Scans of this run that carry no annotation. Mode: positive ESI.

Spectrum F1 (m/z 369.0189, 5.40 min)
> 60 %: 215.1256,236.0785,238.9308,246.9148,247.9356,268.2559,269.9302,276.9625,287.9888,339.1557,352.8871,353.6562,360.0049,369.0149

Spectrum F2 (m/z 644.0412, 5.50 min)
> 60 %: 641.0056
25–60 %: 154.1048,230.9322,233.9878,407.0465,435.7834,461.4880,468.8182,499.9987,530.2346,602.0136,603.0230,641.5091,642.3674

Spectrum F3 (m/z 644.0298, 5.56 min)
> 60 %: 640.9999
25–60 %: 139.0160,284.9633,433.1691,472.0145,479.0614,540.9797,557.4739,577.0437,579.9598,586.2796,602.0220,641.5717,641.9904

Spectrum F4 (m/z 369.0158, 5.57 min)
> 60 %: 247.9252,254.9295,269.9305,271.9215,281.0691,311.0044,328.9888
25–60 %: 87.0259,241.9397,271.0030,288.9875,307.9969,339.0016,360.0088

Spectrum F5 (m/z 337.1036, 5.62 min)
> 60 %: 337.1020
5–25 %: 186.8678,196.1241,221.9204,235.0212,248.9400,249.1413,272.1104,290.9489,297.0869,299.6962,307.1913,310.9178,321.2879

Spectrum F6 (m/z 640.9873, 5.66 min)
> 60 %: 317.0584,542.0165,602.0236
25–60 %: 208.8769,211.9699,285.9696,319.9768,343.0461,345.9858,371.1719,419.0701,622.0532,628.1357,638.8691

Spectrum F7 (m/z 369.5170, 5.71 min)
> 60 %: 265.9434,297.9878,348.7041,349.0054,358.0121,360.0084
25–60 %: 108.0866,154.0783,171.9642,323.0694,338.7218,347.9948,351.0959,357.4326

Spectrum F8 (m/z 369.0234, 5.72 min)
> 60 %: 156.9969,286.3387,360.0046
25–60 %: 118.9825,196.8809,212.9106,227.9668,247.9307,270.9210,294.9428,316.9333,337.6935,344.9213,349.0068

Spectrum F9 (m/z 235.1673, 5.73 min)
> 60 %: 235.1664
5–25 %: 105.0385,114.0042,136.0060,165.0368,177.9092,179.0838,210.7998,219.1540,230.1515
≤ 5 %: 212.2487,217.1042,230.9184

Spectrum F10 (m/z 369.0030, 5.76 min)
> 60 %: 156.9929,247.9307,250.8990,338.9996,353.7815,358.0040,360.0082
25–60 %: 134.9282,170.9665,306.9941,320.0554,322.9807,338.9304,349.9835

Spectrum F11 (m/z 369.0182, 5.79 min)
> 60 %: 358.0068
25–60 %: 217.0160,245.9436,247.9267,271.8334,278.9834,285.9834,310.9777,338.0041,348.0438,348.4218,349.0041,350.0034,363.2456

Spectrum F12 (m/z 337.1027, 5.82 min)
> 60 %: 337.1001
5–25 %: 87.0822,95.0869,147.0400,178.9719,192.8809,214.8685,217.9550,245.8545,283.9857,334.0872,335.2165
≤ 5 %: 126.0637,318.8635

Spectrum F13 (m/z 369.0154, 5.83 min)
> 60 %: 246.9194,329.7511,349.0059
25–60 %: 163.0736,224.9210,227.9817,254.9296,264.9360,307.9872,333.3304,337.9976,341.1038,345.0761,360.8250

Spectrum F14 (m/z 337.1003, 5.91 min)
> 60 %: 337.1033
5–25 %: 119.9672,244.9952,252.9406,290.0145,330.9350,332.9358,333.9434
≤ 5 %: 284.0936,288.0613,316.8776,329.9481

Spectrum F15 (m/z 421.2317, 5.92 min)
> 60 %: 421.2278
25–60 %: 146.9826,321.1425
5–25 %: 93.0692,161.0187,209.0428,218.9746,221.0553,231.9630,275.1577,291.8957,404.0158,411.5035,418.7837

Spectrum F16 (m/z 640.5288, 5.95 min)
> 60 %: 399.2487
25–60 %: 421.2274
5–25 %: 144.0126,155.1011,160.9267,399.1898,399.8007,417.2692,450.8623,591.5347,594.1924,596.9286,602.0212,622.0460

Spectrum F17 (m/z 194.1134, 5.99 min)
> 60 %: 194.1152
5–25 %: 95.0760,108.9824,135.0400,154.9468,172.9785,176.0322,187.0315,188.9605
≤ 5 %: 84.9642,183.0187

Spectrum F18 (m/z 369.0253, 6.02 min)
> 60 %: 349.0027
25–60 %: 311.9327,347.9892,350.0125,361.7278
5–25 %: 193.9596,268.2689,285.9917,289.9772,308.9747,317.3403,348.0519,355.0626,366.1361

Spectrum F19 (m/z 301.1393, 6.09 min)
> 60 %: 301.1375
5–25 %: 154.9420,157.1008,220.9680,226.0107,239.0940,242.2850,242.9404,243.0539,245.0476,272.8944,275.8857,277.9356,281.0827

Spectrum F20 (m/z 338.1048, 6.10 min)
> 60 %: 167.0603,235.1255,321.1822,332.2144
25–60 %: 110.9762,111.1185,186.9207,214.8661,289.0048,319.1021,331.2106

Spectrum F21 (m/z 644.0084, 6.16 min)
> 60 %: 644.0060
5–25 %: 220.9738,499.1295,558.0326,576.8626,602.5545,640.9886
≤ 5 %: 170.9928,185.9461,203.9865,223.2109,244.9265,574.6653,584.9990

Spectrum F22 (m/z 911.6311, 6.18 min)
> 60 %: 911.6388
5–25 %: 125.0238,210.0761,237.9803,317.0686,352.9057,388.8766,465.0668,521.9557,610.1844,700.7285,844.3677,884.9446,909.4590

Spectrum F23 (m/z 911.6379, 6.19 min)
> 60 %: 911.6354
≤ 5 %: 117.0920,226.0248,518.1329,545.0110,561.6620,608.2731,615.2802,663.0768,666.6663,678.4506,697.1411,794.4244,857.1002

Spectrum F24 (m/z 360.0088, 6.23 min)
> 60 %: 97.1015,267.2626,301.1366,348.7135
25–60 %: 135.1176,149.0224,158.9655,163.0701,268.2759,317.0857,336.8972,337.2068,349.0150,358.2734

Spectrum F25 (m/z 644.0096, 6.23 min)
> 60 %: 644.0056
5–25 %: 181.0768,183.0055,184.0685,200.9146,215.0772,264.2679,265.9322,347.2595,395.2407,403.0226,516.0305,600.9447,641.3781

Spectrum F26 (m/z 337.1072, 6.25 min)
> 60 %: 337.1029
5–25 %: 90.1140,127.1129,146.9974,162.0766,184.1393,210.0207,249.1794,285.1095,295.1859,324.9841
≤ 5 %: 158.9221,248.9692,321.1389

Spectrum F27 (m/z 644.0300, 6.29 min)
> 60 %: 138.9998,313.9340,365.1344,467.1570,602.0262,615.6988,630.1173,641.5032
25–60 %: 117.0906,158.0625,287.9002,297.1578,351.1689,412.9250

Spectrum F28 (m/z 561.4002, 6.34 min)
> 60 %: 561.3988
5–25 %: 139.0684,209.1606,239.1355,294.9326,363.9989,375.2374,463.7921,476.1758,476.2259,491.0051,498.0701,517.0875,559.1800

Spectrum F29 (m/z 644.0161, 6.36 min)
> 60 %: 614.1202
25–60 %: 165.1120,248.9167,255.2392,309.0280,413.4987,418.0137,430.9052,454.8877,576.9577,578.8492,591.7651,616.8127,627.1743

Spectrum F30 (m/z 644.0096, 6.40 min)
> 60 %: 644.0099
5–25 %: 187.0602,190.8575,372.9016,377.0724,502.7473,525.4633,564.6015,602.0234,613.1525,627.4691,630.8018,641.3990,641.5278

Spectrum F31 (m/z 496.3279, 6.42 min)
> 60 %: 496.3316
5–25 %: 85.0951,106.0442,177.1149,209.0599,256.1725,313.2673,388.0956,403.0359,449.1080,449.7278,474.0245,480.2784,494.5859

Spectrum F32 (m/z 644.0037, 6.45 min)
> 60 %: 644.0098
5–25 %: 172.0280,192.9365,314.8232,356.9123,365.2209,403.1857,455.9669,509.3246,539.9944,576.4011,583.0803,634.9181,641.0092

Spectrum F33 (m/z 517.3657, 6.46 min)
> 60 %: 517.3647
5–25 %: 171.0421,262.9217,264.2563,305.1278,343.8382,391.2050,392.8864,433.1761,438.0523,457.0783,468.2579,475.2058,478.0553

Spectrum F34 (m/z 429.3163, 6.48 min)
> 60 %: 429.3159
5–25 %: 76.9736,85.1031,95.0876,120.9807,140.0630,184.0621,195.0176,255.0327,259.0840,265.9334,386.9949,419.2386,426.9525

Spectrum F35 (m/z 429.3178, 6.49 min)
> 60 %: 429.3192
5–25 %: 168.8608,170.8556,177.9787,215.0309,218.1242,235.0009,249.9382,283.0845,303.1407,319.0444,381.1811,381.8287,395.2553

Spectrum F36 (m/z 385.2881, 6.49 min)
> 60 %: 385.2919
5–25 %: 143.9625,156.9909,184.0757,231.1333,258.9557,276.1137,298.9630,310.9893,346.9995,350.9186,351.0225,360.0238,369.1981

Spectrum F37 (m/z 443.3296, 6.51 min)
> 60 %: 443.3325
5–25 %: 116.9858,119.0842,140.1109,184.9189,198.9615,240.9323,248.8671,341.2007,357.2020,374.1256,420.8109,422.9813,441.2877

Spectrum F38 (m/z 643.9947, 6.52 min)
> 60 %: 602.0256
25–60 %: 236.9886,319.0350,393.9679,440.8664,455.8394,458.8709,563.9168,573.5461,576.1013,582.0347,619.9010,632.9935,636.1244

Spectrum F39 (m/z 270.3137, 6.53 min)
> 60 %: 270.3130
5–25 %: 85.1016,168.9488,230.9393,242.9457,248.0132
≤ 5 %: 189.1638,237.2103

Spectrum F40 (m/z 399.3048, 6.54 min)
> 60 %: 399.3084
5–25 %: 115.9594,131.9760,133.9678,143.0073,191.1743,243.9457,247.9299,340.2095,357.0070,367.0016,376.1595,377.9814,388.0157

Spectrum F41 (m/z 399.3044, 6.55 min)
> 60 %: 399.3085
5–25 %: 115.9317,115.9631,133.0140,133.9742,215.0270,228.9274,241.1182,336.9843,349.2052,355.2448,366.9926,377.0036,387.9915

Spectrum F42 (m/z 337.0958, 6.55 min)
> 60 %: 129.0910,150.9380,182.1214,208.9171,235.1195,272.2143,294.8023,316.7070,335.2231
25–60 %: 299.0453,304.6802,310.9566,334.8762

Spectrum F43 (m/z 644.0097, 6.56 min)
> 60 %: 644.0125
5–25 %: 140.0629,320.9488,382.9377,456.0207,486.8574,604.3780,640.9929,641.0411
≤ 5 %: 221.1342,232.0638,365.1284,599.3801,615.0259

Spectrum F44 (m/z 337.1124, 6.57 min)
> 60 %: 181.0114,181.1891,207.0085,249.0340,250.8854,303.1821
25–60 %: 193.1734,245.0667,292.9081,304.1797,319.2514

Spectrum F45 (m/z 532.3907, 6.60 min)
> 60 %: 532.3896
5–25 %: 115.9586,195.0013,217.9578,233.1498,259.1166,368.1783,439.1571,471.7137,479.1698,491.1281,505.7483,522.5698,525.8166

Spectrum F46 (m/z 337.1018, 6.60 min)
> 60 %: 337.1013
5–25 %: 155.0808,166.0051,197.9794,239.0885,249.1225,254.0904,277.1910,279.8842,292.9092,313.2117,317.1890,331.2179,335.2236

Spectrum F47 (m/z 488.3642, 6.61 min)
> 60 %: 488.3657
25–60 %: 124.8386,292.1659
5–25 %: 169.9923,188.9144,215.0267,227.2190,297.2997,332.3004,369.1906,397.0443,404.9991,429.0169,455.1237

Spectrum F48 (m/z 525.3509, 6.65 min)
> 60 %: 341.3034,525.3541
5–25 %: 81.0714,95.0919,155.0179,204.9740,262.7219,338.1078,350.2517,421.2691,478.0203,483.2192,489.4264,509.3817

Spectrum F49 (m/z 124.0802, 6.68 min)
> 60 %: 115.9678
25–60 %: 84.0440,84.9612,117.9349

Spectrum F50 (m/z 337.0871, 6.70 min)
> 60 %: 90.9731,234.0576,235.0450,271.2069,286.8311,335.1807
25–60 %: 95.0791,197.0727,200.9754,208.8600,214.8681,254.1415,265.1263,268.2038

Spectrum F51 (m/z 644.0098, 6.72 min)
> 60 %: 644.0120
5–25 %: 157.0862,196.0602,254.9340,373.2490,378.9238,387.2898,425.1530,466.5340,470.1778,480.2787,570.9793,602.0352,617.5491

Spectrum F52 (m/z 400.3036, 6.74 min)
> 60 %: 366.9994,378.0002
25–60 %: 115.9652,133.9682,151.9797,356.9950,369.0270,376.9930,379.0005,388.0052
5–25 %: 101.0749,109.1071,368.0163,378.9568

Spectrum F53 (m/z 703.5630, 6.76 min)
> 60 %: 184.0720
25–60 %: 644.0070,703.5673
5–25 %: 109.1044,165.0848,185.0765,338.1032,516.8848,563.5016,630.0385,642.4868,645.0338,662.1379,684.9526

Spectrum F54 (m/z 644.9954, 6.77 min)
> 60 %: 189.0408,478.1714,524.3486,549.8829,594.3615
25–60 %: 193.9990,282.8881,333.8876,400.2255,455.1949,479.0090,581.8831,614.7781,622.9885

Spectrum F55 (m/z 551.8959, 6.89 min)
> 60 %: 117.0930,120.9662,186.9083,289.1395,368.9703,427.3122,431.3129,474.7749,481.1088,489.3881,495.0059,503.3065,550.2942
25–60 %: 249.9174

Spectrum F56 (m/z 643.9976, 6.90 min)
> 60 %: 121.0987,132.0630,204.0423,583.0377,592.8993,595.0960,641.0023
25–60 %: 184.8564,379.2794,426.9388,508.3403,532.0116,538.8140,640.9676

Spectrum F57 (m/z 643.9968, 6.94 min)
> 60 %: 167.0183,193.1206,196.9173,208.2159,274.0802,278.9572,291.9306,443.8391,472.8544,478.7922,483.7942,520.2845,623.0583
25–60 %: 377.0467

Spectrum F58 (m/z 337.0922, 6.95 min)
> 60 %: 83.0876,189.0021,238.2236,251.1525,252.8918,266.0511,300.9567,305.9815,314.0141,314.6596,317.1167,317.2404
25–60 %: 248.8442,331.2118

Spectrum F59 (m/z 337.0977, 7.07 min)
> 60 %: 337.1019
5–25 %: 137.1306,168.1780,177.1538,203.8957,252.9533,313.1988,315.0898,330.8241
≤ 5 %: 253.0342

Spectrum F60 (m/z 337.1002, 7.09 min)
> 60 %: 337.0990
5–25 %: 83.0878,108.1406,134.9962,163.1223,201.0821,255.1256,260.0409,262.0772,271.9769,290.8803,303.3014

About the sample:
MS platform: impact
Study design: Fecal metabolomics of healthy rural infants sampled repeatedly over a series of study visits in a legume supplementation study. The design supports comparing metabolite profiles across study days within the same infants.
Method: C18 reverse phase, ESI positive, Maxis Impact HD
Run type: blank
Study: Malawi Legume Study
